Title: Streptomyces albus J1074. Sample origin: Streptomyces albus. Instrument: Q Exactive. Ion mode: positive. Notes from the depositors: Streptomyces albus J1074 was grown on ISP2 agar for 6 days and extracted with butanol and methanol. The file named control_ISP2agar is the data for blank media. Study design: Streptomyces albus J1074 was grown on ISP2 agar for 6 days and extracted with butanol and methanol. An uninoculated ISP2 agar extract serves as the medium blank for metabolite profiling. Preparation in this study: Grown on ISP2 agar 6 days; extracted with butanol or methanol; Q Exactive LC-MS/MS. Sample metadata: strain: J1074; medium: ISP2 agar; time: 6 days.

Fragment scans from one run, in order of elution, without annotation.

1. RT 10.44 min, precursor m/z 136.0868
m/z | 91.055 | 93.045 | 94.065 | 95.061 | 96.068 | 109.076 | 119.061 | 121.101 | 136.087
abundance | 2 | 2 | 2 | 36 | 22 | 25 | 4 | 3 | 100

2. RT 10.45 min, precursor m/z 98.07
m/z | 80.050 | 81.045 | 81.071 | 98.072
abundance | 1 | 17 | 1 | 100

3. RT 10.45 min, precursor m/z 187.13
m/z | 83.086 | 88.022 | 116.952 | 117.960 | 118.968 | 119.975 | 134.962 | 145.954 | 163.964 | 187.126
abundance | 11 | 95 | 100 | 65 | 45 | 46 | 22 | 10 | 22 | 89

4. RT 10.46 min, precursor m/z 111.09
m/z | 88.005 | 94.065 | 96.069 | 97.010 | 111.092
abundance | 40 | 3 | 2 | 16 | 100

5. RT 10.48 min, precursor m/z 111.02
m/z | 88.005 | 93.070 | 94.065 | 96.056 | 96.069 | 97.010 | 111.019
abundance | 100 | 3 | 7 | 3 | 4 | 31 | 3

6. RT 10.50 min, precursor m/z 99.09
m/z | 81.070 | 82.066 | 88.005 | 99.092
abundance | 15 | 100 | 10 | 28

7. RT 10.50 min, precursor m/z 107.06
m/z | 80.050 | 91.055 | 97.962 | 105.070 | 107.061
abundance | 25 | 39 | 3 | 7 | 100

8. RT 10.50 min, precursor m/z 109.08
m/z | 81.045 | 81.070 | 82.065 | 92.050 | 109.076
abundance | 2 | 12 | 9 | 2 | 100

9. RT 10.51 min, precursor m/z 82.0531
m/z | 81.045 | 82.049 | 82.053 | 82.066
abundance | 30 | 33 | 100 | 61

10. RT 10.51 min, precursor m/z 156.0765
m/z | 98.048 | 98.097 | 110.072 | 114.066 | 139.074 | 156.077
abundance | 70 | 3 | 100 | 18 | 75 | 10

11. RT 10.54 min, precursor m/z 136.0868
m/z | 83.061 | 93.071 | 95.061 | 96.069 | 109.076 | 119.061 | 121.101 | 136.087
abundance | 2 | 2 | 39 | 19 | 25 | 3 | 2 | 100

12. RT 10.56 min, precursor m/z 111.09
m/z | 88.005 | 94.065 | 96.056 | 97.010 | 111.092
abundance | 43 | 4 | 2 | 18 | 100

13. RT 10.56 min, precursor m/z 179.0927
m/z | 95.061 | 120.056 | 137.082 | 179.093
abundance | 17 | 3 | 100 | 19

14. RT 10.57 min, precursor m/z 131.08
m/z | 85.077 | 88.005 | 89.941 | 97.010 | 107.951 | 115.964 | 116.972
abundance | 10 | 100 | 12 | 37 | 6 | 31 | 5

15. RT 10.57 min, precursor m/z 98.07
m/z | 80.050 | 81.045 | 81.071 | 87.004 | 98.072
abundance | 1 | 20 | 1 | 1 | 100

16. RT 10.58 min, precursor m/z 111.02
m/z | 88.005 | 94.065 | 96.056 | 97.010
abundance | 100 | 6 | 3 | 30

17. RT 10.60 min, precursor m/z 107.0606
m/z | 80.050 | 91.055 | 95.049 | 105.070 | 107.061
abundance | 18 | 37 | 4 | 15 | 100

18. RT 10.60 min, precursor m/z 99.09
m/z | 81.070 | 82.066 | 88.005 | 99.092
abundance | 17 | 100 | 12 | 26

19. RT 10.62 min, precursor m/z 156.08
m/z | 98.048 | 110.072 | 114.066 | 139.074 | 156.076
abundance | 100 | 92 | 25 | 87 | 4

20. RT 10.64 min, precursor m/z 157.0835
m/z | 99.051 | 111.074 | 111.092 | 115.964 | 139.112 | 140.078 | 157.084
abundance | 6 | 9 | 7 | 41 | 10 | 8 | 100

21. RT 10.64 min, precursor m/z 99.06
m/z | 81.071 | 82.066 | 88.005 | 97.010
abundance | 16 | 100 | 7 | 5

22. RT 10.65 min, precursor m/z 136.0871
m/z | 83.061 | 91.055 | 93.045 | 95.061 | 96.069 | 108.056 | 109.076 | 119.060 | 121.101 | 136.087
abundance | 2 | 3 | 2 | 39 | 21 | 2 | 24 | 6 | 3 | 100

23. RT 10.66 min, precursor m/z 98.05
m/z | 80.050 | 81.045 | 98.048
abundance | 3 | 76 | 100

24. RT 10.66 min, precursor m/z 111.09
m/z | 88.005 | 94.065 | 97.010 | 111.092
abundance | 45 | 3 | 16 | 100

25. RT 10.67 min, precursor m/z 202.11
m/z | 114.956 | 120.056 | 161.082 | 178.959 | 179.093 | 202.109
abundance | 9 | 8 | 100 | 5 | 11 | 12

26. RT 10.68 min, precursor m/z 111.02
m/z | 88.005 | 94.065 | 97.010
abundance | 100 | 6 | 31

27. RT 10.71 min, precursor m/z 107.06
m/z | 80.050 | 91.055 | 95.050 | 105.070 | 107.061
abundance | 20 | 35 | 5 | 8 | 100

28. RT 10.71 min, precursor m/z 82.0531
m/z | 81.045 | 82.049 | 82.053 | 82.066
abundance | 27 | 28 | 100 | 47

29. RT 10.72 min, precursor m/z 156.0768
m/z | 97.076 | 98.048 | 110.072 | 111.091 | 114.066 | 139.074 | 156.078
abundance | 4 | 93 | 86 | 4 | 17 | 100 | 13

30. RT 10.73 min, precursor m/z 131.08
m/z | 85.077 | 88.005 | 89.941 | 97.010 | 107.951 | 115.964 | 116.972
abundance | 9 | 100 | 11 | 30 | 3 | 24 | 6

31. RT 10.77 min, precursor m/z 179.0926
m/z | 95.061 | 137.082 | 179.093
abundance | 16 | 100 | 19

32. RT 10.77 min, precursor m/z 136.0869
m/z | 83.061 | 91.055 | 95.061 | 96.045 | 96.069 | 107.061 | 109.076 | 119.061 | 121.101 | 136.087
abundance | 3 | 2 | 30 | 2 | 20 | 2 | 19 | 6 | 2 | 100

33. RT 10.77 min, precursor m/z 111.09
m/z | 88.005 | 94.066 | 97.010 | 111.092
abundance | 56 | 4 | 17 | 100

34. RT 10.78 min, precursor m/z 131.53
m/z | 85.077 | 88.005 | 97.010 | 115.964 | 116.972 | 121.966
abundance | 4 | 100 | 35 | 29 | 5 | 7

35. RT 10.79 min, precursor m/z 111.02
m/z | 88.005 | 94.065 | 97.010
abundance | 100 | 6 | 29

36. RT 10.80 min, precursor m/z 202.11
m/z | 114.956 | 120.056 | 132.967 | 161.082 | 178.959 | 179.092 | 202.108
abundance | 9 | 6 | 4 | 100 | 7 | 10 | 15

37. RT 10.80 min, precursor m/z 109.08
m/z | 81.045 | 81.070 | 82.066 | 92.050 | 109.076
abundance | 2 | 13 | 8 | 2 | 100

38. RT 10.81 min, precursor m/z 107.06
m/z | 80.050 | 91.055 | 105.070 | 107.061
abundance | 29 | 27 | 14 | 100

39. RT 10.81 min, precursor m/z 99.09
m/z | 81.070 | 82.066 | 88.005 | 99.092
abundance | 14 | 100 | 11 | 28

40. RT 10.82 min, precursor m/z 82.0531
m/z | 81.045 | 82.049 | 82.053 | 82.066
abundance | 47 | 37 | 100 | 52

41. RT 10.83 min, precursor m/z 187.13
m/z | 83.086 | 88.022 | 116.952 | 117.960 | 118.968 | 119.975 | 134.962 | 145.955 | 163.965 | 187.126
abundance | 8 | 80 | 100 | 56 | 44 | 26 | 25 | 22 | 27 | 60

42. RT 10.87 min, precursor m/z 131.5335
m/z | 88.005 | 89.941 | 97.010 | 103.956 | 115.964 | 116.972 | 121.966
abundance | 100 | 3 | 34 | 4 | 29 | 3 | 25

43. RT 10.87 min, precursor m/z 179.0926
m/z | 95.061 | 120.056 | 137.082 | 179.092
abundance | 15 | 3 | 100 | 18

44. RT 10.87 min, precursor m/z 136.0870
m/z | 83.061 | 91.055 | 93.045 | 93.070 | 95.061 | 96.069 | 109.076 | 119.060 | 121.101 | 136.087
abundance | 2 | 2 | 2 | 2 | 35 | 20 | 28 | 3 | 3 | 100

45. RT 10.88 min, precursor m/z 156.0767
m/z | 97.077 | 98.048 | 110.072 | 114.066 | 139.074 | 139.123 | 156.077
abundance | 4 | 71 | 100 | 17 | 78 | 3 | 5

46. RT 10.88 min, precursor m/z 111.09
m/z | 88.005 | 94.066 | 97.010 | 111.092
abundance | 63 | 3 | 21 | 100

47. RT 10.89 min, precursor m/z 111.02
m/z | 88.005 | 94.066 | 97.010
abundance | 100 | 4 | 27

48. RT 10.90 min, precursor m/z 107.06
m/z | 80.050 | 91.055 | 105.070 | 107.061
abundance | 34 | 29 | 17 | 100

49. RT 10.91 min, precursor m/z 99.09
m/z | 81.070 | 82.066 | 88.005 | 97.010 | 99.092
abundance | 15 | 100 | 18 | 7 | 27

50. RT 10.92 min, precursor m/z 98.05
m/z | 81.045 | 81.070 | 83.057 | 98.048
abundance | 65 | 2 | 3 | 100

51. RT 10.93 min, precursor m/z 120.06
m/z | 92.058 | 93.045 | 105.070
abundance | 9 | 100 | 59

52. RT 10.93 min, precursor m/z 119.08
m/z | 87.056 | 91.055
abundance | 17 | 100

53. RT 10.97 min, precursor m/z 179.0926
m/z | 95.061 | 137.082 | 179.093
abundance | 16 | 100 | 20

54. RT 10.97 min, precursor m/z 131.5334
m/z | 88.005 | 97.010 | 115.964 | 116.972 | 121.966
abundance | 100 | 33 | 29 | 6 | 11

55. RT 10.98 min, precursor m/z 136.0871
m/z | 83.061 | 91.055 | 95.061 | 96.069 | 109.076 | 119.061 | 121.101 | 136.087
abundance | 3 | 2 | 33 | 24 | 23 | 4 | 2 | 100

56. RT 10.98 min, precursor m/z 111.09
m/z | 88.005 | 94.066 | 97.010 | 111.092
abundance | 91 | 3 | 25 | 100

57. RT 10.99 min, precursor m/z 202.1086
m/z | 114.956 | 120.056 | 134.071 | 161.082 | 178.960 | 179.093 | 202.108
abundance | 13 | 8 | 4 | 100 | 7 | 10 | 11

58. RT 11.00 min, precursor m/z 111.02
m/z | 88.005 | 94.065 | 97.010
abundance | 100 | 3 | 28

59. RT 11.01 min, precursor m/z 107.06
m/z | 80.050 | 91.055 | 105.070 | 107.061
abundance | 19 | 45 | 19 | 100

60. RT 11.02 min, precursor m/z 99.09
m/z | 81.070 | 82.066 | 88.005 | 97.010 | 99.092
abundance | 16 | 100 | 22 | 4 | 26
